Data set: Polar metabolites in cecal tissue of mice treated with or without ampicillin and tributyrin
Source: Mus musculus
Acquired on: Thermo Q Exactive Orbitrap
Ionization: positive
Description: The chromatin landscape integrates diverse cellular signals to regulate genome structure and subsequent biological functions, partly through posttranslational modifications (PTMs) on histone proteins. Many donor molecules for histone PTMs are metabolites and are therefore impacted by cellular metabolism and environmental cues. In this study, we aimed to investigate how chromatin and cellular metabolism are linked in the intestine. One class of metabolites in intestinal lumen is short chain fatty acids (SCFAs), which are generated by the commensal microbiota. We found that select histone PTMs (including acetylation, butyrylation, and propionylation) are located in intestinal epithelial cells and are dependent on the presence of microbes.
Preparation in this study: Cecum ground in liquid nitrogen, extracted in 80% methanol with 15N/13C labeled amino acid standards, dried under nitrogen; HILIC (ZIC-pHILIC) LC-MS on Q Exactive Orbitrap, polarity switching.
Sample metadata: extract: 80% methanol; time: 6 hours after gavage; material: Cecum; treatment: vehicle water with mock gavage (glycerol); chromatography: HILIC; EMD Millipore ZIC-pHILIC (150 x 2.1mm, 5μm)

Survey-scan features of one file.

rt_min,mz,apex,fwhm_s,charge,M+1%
15.77,306.058,2.3e5,12,-,-
15.77,216.985,1.0e5,16,-,-
15.77,232.959,7.9e4,18,-,-
15.77,204.134,5.2e4,16,-,-
15.77,261.144,4.4e4,14,-,-
15.77,135.084,4.1e4,157,-,-
15.77,388.998,4.0e4,10,-,-
15.78,454.149,1.3e5,16,1,18
15.80,195.003,5.3e5,16,-,-
15.80,332.156,5.2e5,12,1,12
15.80,139.098,2.4e5,137,-,-
15.80,147.076,2.3e5,72,-,-
15.80,122.081,2.2e5,37,-,-
15.80,210.977,1.3e5,16,-,-
15.80,302.063,7.3e4,16,-,-
15.80,346.208,5.4e4,12,-,-
15.80,283.140,5.4e4,14,-,-
15.80,230.175,4.3e4,39,-,-
15.80,284.197,4.1e4,31,-,-
15.80,126.066,4.1e4,162,-,-
15.81,689.211,5.2e4,21,-,-
15.83,231.098,4.4e5,16,1,13
15.83,305.145,2.5e5,14,-,-
15.83,140.011,1.6e5,14,-,-
15.83,190.047,1.1e5,12,-,-
15.83,345.035,9.5e4,12,-,-
15.83,250.998,7.5e4,14,-,-
15.83,367.016,7.0e4,10,-,-
15.83,191.111,6.4e4,176,-,-
15.83,272.089,5.2e4,18,-,-
15.83,199.017,5.1e4,14,-,-
15.83,164.055,5.1e4,16,-,-
15.83,253.008,4.8e4,14,-,-
15.83,105.067,4.6e4,50,-,-
15.83,278.223,4.6e4,21,-,-
15.83,356.087,4.5e4,8,-,-
15.83,192.062,4.5e4,39,-,-
15.83,219.097,4.3e4,29,-,-
15.83,284.053,4.3e4,18,-,-
15.83,310.087,4.2e4,43,-,-
15.84,532.188,5.3e4,16,1,22
15.87,293.098,2.4e5,18,-,-
15.87,249.054,1.1e5,16,-,-
15.87,333.140,5.9e4,12,-,-
15.87,149.117,3.6e4,10,-,-
15.87,582.061,1.8e5,16,1,17
15.87,497.057,1.3e5,10,1,15
15.87,519.040,8.1e4,12,1,14
15.87,598.035,7.7e4,16,1,18
15.90,185.128,1.0e5,21,-,-
15.91,671.062,4.3e4,10,-,-
15.93,325.043,5.6e5,16,1,12
15.93,207.111,5.0e5,16,2,17
15.93,315.080,4.0e5,14,-,-
15.93,104.107,3.6e5,37,-,-
15.93,413.214,1.3e5,18,-,-
15.93,97.028,1.0e5,18,-,-
15.93,369.250,8.0e4,19,-,-
15.93,331.054,7.6e4,14,-,-
15.93,347.025,7.4e4,14,-,-
15.93,342.070,4.9e4,14,-,-
15.93,273.119,4.8e4,14,-,-
15.93,166.046,4.1e4,39,-,-
15.93,332.185,3.7e4,47,-,-
15.94,622.034,5.5e4,10,1,15
15.94,649.079,4.6e4,12,1,27
15.96,260.053,2.3e5,16,-,-
15.97,465.993,1.6e5,14,1,10
15.97,752.073,8.6e4,12,1,28
15.97,774.055,7.2e4,10,1,24
15.97,444.237,3.7e4,16,1,20
15.97,487.976,3.7e4,14,-,-
16.00,176.067,9.3e4,16,-,-
16.00,282.035,4.3e4,12,-,-
16.00,263.160,4.2e4,16,-,-
16.00,450.019,3.5e5,14,1,10
16.00,855.066,1.6e5,12,1,26
16.00,472.001,5.0e4,14,1,10
16.00,506.014,4.6e4,17,1,35
16.03,214.647,5.9e4,25,-,-
16.03,188.055,5.6e4,21,-,-
16.04,639.124,1.2e5,19,1,21
16.04,536.079,6.4e4,12,1,18
16.04,558.062,4.5e4,12,1,11
16.04,456.165,4.3e4,17,1,29
16.06,191.066,1.6e5,17,-,-
16.06,430.041,3.9e4,12,-,-
16.06,255.064,3.6e4,15,-,-
16.07,661.055,1.1e5,13,1,16
16.07,677.028,3.6e4,13,-,-
16.09,216.014,1.4e5,15,-,-
16.09,262.103,1.1e5,25,-,-
16.09,213.094,6.6e4,8,-,-
16.09,353.134,6.6e4,21,-,-
16.09,176.092,4.0e4,29,-,-
16.09,213.148,3.6e4,12,-,-
16.10,639.073,4.2e5,13,1,18
16.10,630.072,1.3e5,19,1,21
16.10,850.108,7.8e4,12,1,22
16.10,646.045,7.2e4,19,1,19
